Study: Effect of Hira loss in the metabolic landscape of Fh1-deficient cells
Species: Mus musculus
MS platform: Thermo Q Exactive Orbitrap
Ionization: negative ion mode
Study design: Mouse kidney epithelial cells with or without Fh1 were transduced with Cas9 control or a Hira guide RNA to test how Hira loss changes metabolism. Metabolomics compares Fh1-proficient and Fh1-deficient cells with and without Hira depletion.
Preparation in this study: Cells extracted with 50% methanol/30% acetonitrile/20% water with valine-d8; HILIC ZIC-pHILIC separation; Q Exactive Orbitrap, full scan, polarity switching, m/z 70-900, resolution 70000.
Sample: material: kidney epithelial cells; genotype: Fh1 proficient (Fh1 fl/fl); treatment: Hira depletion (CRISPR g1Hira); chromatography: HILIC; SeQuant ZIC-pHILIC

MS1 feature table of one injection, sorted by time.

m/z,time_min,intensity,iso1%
254.079,10.45,1.8e5,-
143.046,10.45,1.6e5,-
168.028,10.47,1.0e6,-
78.959,10.47,2.6e5,-
153.533,10.47,1.5e5,-
357.135,10.49,1.1e6,19
103.060,10.49,5.0e5,-
335.076,10.49,1.4e5,-
315.082,10.50,7.9e5,17
129.033,10.50,6.4e5,-
260.024,10.50,5.3e5,-
809.156,10.50,3.8e5,-
295.094,10.50,3.6e5,-
293.100,10.50,1.9e5,-
130.040,10.50,1.8e5,-
257.079,10.50,1.7e5,-
71.013,10.50,1.5e5,-
78.959,10.52,4.2e5,-
76.970,10.52,3.6e5,-
188.963,10.52,3.2e5,-
146.066,10.52,3.2e5,-
125.900,10.52,3.1e5,-
307.115,10.52,2.2e5,-
144.111,10.52,2.2e5,-
258.039,10.52,1.7e5,-
404.055,10.52,1.6e5,-
239.113,10.52,1.2e5,-
110.985,10.54,9.9e5,-
488.163,10.54,3.7e5,29
121.041,10.54,2.9e5,-
418.071,10.54,2.5e5,-
245.972,10.54,1.5e5,-
254.067,10.54,9.5e4,-
275.089,10.56,9.9e5,17
267.073,10.56,2.9e5,-
266.941,10.56,2.6e5,-
71.014,10.56,2.1e5,-
196.055,10.56,1.2e5,-
170.046,10.56,1.2e5,-
320.011,10.58,2.5e5,-
